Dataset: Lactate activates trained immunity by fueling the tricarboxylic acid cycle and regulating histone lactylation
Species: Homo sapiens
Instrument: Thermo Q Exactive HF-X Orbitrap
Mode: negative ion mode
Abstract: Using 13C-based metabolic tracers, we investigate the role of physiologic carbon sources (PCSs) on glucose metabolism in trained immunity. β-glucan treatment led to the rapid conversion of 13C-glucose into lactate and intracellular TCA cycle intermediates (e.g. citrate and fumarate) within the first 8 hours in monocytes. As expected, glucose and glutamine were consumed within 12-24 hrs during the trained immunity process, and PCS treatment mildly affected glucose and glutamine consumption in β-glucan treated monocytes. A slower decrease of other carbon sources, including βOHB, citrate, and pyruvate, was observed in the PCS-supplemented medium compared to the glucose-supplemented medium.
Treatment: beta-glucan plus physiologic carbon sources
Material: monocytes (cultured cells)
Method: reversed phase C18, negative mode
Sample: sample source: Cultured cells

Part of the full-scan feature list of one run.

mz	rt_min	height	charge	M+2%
140.987	0.05	5.0e4	-	-
112.052	0.10	9.7e4	-	-
154.948	0.12	9.3e4	-	-
208.935	0.12	9.0e4	-	-
122.025	0.13	5.8e4	-	-
140.987	0.14	4.5e4	-	-
173.958	0.14	4.3e4	-	-
146.962	0.15	4.3e4	-	-
145.051	0.15	1.1e4	-	-
75.009	0.17	1.3e5	-	-
112.052	0.18	1.0e5	-	-
140.987	0.21	4.8e4	-	-
146.939	0.22	1.7e5	-	-
102.949	0.22	5.2e4	-	-
112.986	0.22	4.9e4	-	-
111.020	0.22	3.6e4	-	-
75.009	0.22	1.3e5	-	-
190.929	0.22	1.1e5	-	-
111.020	0.26	3.0e4	-	-
190.929	0.28	1.0e5	-	-
102.949	0.28	4.5e4	-	-
75.009	0.29	1.1e5	-	-
75.009	0.31	1.4e5	-	-
190.929	0.31	1.1e5	-	-
145.051	0.32	9.1e3	-	-
112.052	0.32	9.6e4	-	-
122.025	0.34	5.9e4	-	-
140.987	0.34	5.0e4	-	-
102.949	0.34	4.7e4	-	-
154.948	0.36	8.9e4	-	-
122.025	0.39	5.6e4	-	-
76.970	0.41	1.8e4	-	-
190.929	0.44	1.1e5	-	-
145.051	0.44	9.2e3	-	-
94.981	0.46	1.1e5	-	-
134.048	0.46	2.4e4	-	-
112.052	0.47	9.7e4	-	-
146.939	0.48	1.7e5	-	-
112.986	0.48	5.7e4	-	-
146.962	0.48	4.1e4	-	-
94.981	0.48	1.1e5	-	-
102.949	0.49	4.7e4	-	-
75.009	0.50	1.4e5	-	-
190.929	0.51	1.0e5	-	-
112.938	0.51	6.2e4	-	-
116.072	0.52	3.0e4	-	-
187.862	0.52	1.2e4	-	-
380.906	0.54	1.3e4	1	-
145.051	0.54	9.3e3	-	-
343.996	0.54	9.1e3	-	-
418.111	0.55	5.7e4	-	-
148.008	0.56	1.7e5	-	-
441.065	0.56	6.6e4	-	-
102.949	0.56	4.4e4	-	-
320.063	0.56	2.4e4	-	-
250.003	0.57	3.6e4	-	-
293.993	0.57	3.0e4	-	-
268.014	0.57	2.5e4	-	-
196.977	0.57	2.2e4	-	-
358.055	0.59	5.3e4	-	-
114.020	0.62	1.5e5	-	-
112.985	0.62	1.4e5	-	-
196.029	0.62	1.3e5	-	-
129.020	0.62	1.1e5	-	-
238.039	0.62	7.2e4	-	-
192.990	0.62	5.7e4	-	-
182.970	0.64	1.2e5	-	-
113.036	0.64	1.0e5	-	-
109.041	0.66	1.9e5	-	-
403.047	0.66	1.6e5	-	-
120.928	0.66	1.6e5	-	-
187.002	0.66	1.0e5	-	-
168.028	0.66	7.1e4	-	-
308.961	0.67	1.8e5	-	-
119.035	0.67	1.8e5	-	-
172.023	0.67	1.6e5	-	-
320.052	0.67	1.6e5	-	-
181.072	0.67	1.5e5	-	-
286.875	0.67	1.5e5	-	-
427.905	0.67	1.4e5	-	-
340.011	0.67	1.4e5	-	-
161.046	0.67	1.2e5	-	-
324.935	0.67	1.1e5	-	-
375.892	0.67	9.1e4	-	-
443.880	0.67	8.3e4	-	-
202.013	0.67	8.2e4	-	-
232.945	0.67	5.5e4	-	-
433.960	0.69	1.8e5	-	-
180.039	0.69	1.8e5	-	-
334.025	0.69	1.7e5	-	-
209.067	0.69	1.7e5	-	-
225.100	0.69	1.6e5	-	-
297.985	0.69	1.6e5	-	-
381.947	0.69	1.5e5	-	-
241.092	0.69	1.4e5	-	-
172.002	0.69	1.4e5	-	-
131.035	0.69	1.3e5	-	-
449.934	0.69	1.3e5	-	-
426.023	0.69	1.1e5	-	-
266.076	0.69	1.1e5	-	-
